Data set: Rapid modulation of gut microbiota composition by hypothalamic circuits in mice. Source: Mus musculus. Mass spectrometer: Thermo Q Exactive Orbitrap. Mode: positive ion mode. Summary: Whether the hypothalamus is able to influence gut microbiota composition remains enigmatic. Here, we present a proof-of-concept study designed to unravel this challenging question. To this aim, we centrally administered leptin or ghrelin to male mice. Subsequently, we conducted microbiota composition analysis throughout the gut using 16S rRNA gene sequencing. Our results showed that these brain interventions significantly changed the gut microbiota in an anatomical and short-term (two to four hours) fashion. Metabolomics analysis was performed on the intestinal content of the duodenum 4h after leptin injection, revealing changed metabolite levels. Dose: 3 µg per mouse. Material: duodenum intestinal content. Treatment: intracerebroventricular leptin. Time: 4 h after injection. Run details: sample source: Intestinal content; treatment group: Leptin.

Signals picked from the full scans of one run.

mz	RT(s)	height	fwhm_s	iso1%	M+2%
361.2188	988	5.4e4	13	-	-
167.0815	988	3.0e4	32	-	-
115.0695	991	1.2e6	158	-	-
197.1009	991	1.1e6	16	7	-
137.0458	991	7.8e5	32	-	-
349.2302	991	6.6e5	13	-	-
176.1163	991	6.4e5	13	-	-
489.1145	991	5.9e5	16	16	-
130.0975	991	2.3e5	13	-	-
371.2120	991	1.9e5	13	-	-
158.0924	991	1.6e5	13	-	-
184.1239	991	1.2e5	13	-	-
358.1843	991	1.1e5	16	-	-
219.0827	991	1.1e5	16	-	-
275.0434	991	9.8e4	13	-	-
207.1090	991	7.4e4	13	-	-
157.1085	991	4.0e4	19	-	-
184.1442	991	4.0e4	16	-	-
297.0251	991	3.6e4	16	-	-
295.0681	991	3.0e4	13	-	-
131.1203	991	3.0e4	119	-	-
68.0452	991	2.9e4	35	-	-
124.1001	994	1.4e6	13	-	-
274.1871	994	9.4e5	19	14	-
86.0964	994	9.0e5	13	-	-
72.0809	994	8.2e5	200	-	-
79.9898	994	7.6e5	64	-	-
141.1134	994	6.8e5	22	-	-
156.0721	994	3.9e5	39	-	-
375.2346	994	3.9e5	13	-	-
61.0399	994	3.3e5	110	-	-
131.0815	994	3.2e5	13	-	-
70.0652	994	2.8e5	10	-	-
138.1157	994	2.2e5	16	-	-
79.0431	994	1.8e5	16	-	-
117.0658	994	1.8e5	13	-	-
361.1978	994	1.5e5	13	-	-
134.1062	994	1.2e5	16	-	-
133.0317	994	9.6e4	26	-	-
133.0981	994	9.1e4	13	-	-
